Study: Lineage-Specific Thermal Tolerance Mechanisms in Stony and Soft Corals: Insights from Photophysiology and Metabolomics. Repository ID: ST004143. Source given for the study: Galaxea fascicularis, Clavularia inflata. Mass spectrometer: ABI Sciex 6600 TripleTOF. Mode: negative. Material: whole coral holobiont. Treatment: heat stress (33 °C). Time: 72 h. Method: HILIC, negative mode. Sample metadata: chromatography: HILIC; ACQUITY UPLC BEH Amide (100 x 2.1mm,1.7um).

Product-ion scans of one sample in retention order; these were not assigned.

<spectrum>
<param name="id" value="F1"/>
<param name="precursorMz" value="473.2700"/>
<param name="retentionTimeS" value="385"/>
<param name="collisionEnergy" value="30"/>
<data>
  <pt peak_mz="113.0332" rel="26"/>
  <pt peak_mz="131.0464" rel="100"/>
  <pt peak_mz="161.0480" rel="7"/>
  <pt peak_mz="179.0530" rel="4"/>
  <pt peak_mz="443.2558" rel="17"/>
  <pt peak_mz="473.2728" rel="95"/>
</data>
</spectrum>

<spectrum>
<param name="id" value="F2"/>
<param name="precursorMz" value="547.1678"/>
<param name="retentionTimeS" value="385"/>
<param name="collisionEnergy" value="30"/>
<data>
  <pt peak_mz="367.0780" rel="16"/>
  <pt peak_mz="367.1075" rel="100"/>
  <pt peak_mz="503.2723" rel="6"/>
</data>
</spectrum>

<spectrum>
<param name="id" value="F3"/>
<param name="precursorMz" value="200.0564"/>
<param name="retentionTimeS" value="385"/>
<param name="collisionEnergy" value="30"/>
<data>
  <pt peak_mz="61.9875" rel="100"/>
</data>
</spectrum>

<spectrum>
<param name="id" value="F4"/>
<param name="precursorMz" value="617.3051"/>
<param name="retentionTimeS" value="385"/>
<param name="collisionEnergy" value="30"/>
<data>
  <pt peak_mz="303.1494" rel="1"/>
  <pt peak_mz="615.3400" rel="1"/>
  <pt peak_mz="617.3110" rel="100"/>
</data>
</spectrum>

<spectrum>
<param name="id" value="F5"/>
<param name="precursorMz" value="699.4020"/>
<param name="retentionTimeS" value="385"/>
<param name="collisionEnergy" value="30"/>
<data>
  <pt peak_mz="617.3129" rel="79"/>
  <pt peak_mz="639.3182" rel="7"/>
  <pt peak_mz="699.4003" rel="100"/>
</data>
</spectrum>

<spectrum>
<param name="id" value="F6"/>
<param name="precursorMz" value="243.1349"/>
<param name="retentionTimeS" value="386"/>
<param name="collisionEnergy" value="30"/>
<data>
  <pt peak_mz="59.0164" rel="3"/>
  <pt peak_mz="61.9897" rel="100"/>
  <pt peak_mz="62.9895" rel="13"/>
  <pt peak_mz="116.9498" rel="22"/>
</data>
</spectrum>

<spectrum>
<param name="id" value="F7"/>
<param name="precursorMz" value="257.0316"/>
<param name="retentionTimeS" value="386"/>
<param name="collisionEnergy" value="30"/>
<data>
  <pt peak_mz="76.9697" rel="18"/>
  <pt peak_mz="118.9826" rel="28"/>
  <pt peak_mz="128.0336" rel="100"/>
  <pt peak_mz="178.9967" rel="70"/>
</data>
</spectrum>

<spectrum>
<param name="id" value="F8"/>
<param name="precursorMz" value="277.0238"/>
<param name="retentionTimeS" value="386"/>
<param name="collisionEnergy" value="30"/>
<data>
  <pt peak_mz="113.0357" rel="100"/>
  <pt peak_mz="127.0489" rel="94"/>
  <pt peak_mz="131.0448" rel="96"/>
  <pt peak_mz="258.9240" rel="34"/>
</data>
</spectrum>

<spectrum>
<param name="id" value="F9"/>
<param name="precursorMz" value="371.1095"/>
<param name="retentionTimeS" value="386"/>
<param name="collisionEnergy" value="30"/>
<data>
  <pt peak_mz="59.0161" rel="40"/>
  <pt peak_mz="211.0502" rel="100"/>
</data>
</spectrum>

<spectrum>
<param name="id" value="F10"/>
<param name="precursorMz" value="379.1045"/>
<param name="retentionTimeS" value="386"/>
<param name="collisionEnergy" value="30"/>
<data>
  <pt peak_mz="168.0264" rel="100"/>
</data>
</spectrum>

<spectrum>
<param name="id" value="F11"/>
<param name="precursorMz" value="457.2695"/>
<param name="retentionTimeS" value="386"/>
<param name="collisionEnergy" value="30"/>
<data>
  <pt peak_mz="59.0153" rel="12"/>
  <pt peak_mz="115.0011" rel="82"/>
  <pt peak_mz="145.0966" rel="74"/>
  <pt peak_mz="265.1560" rel="100"/>
  <pt peak_mz="342.2505" rel="85"/>
</data>
</spectrum>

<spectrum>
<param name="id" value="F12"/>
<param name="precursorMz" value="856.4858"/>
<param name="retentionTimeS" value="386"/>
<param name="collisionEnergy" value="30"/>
<data>
  <pt peak_mz="856.3324" rel="3"/>
  <pt peak_mz="856.4316" rel="6"/>
  <pt peak_mz="856.4553" rel="52"/>
  <pt peak_mz="856.4926" rel="100"/>
</data>
</spectrum>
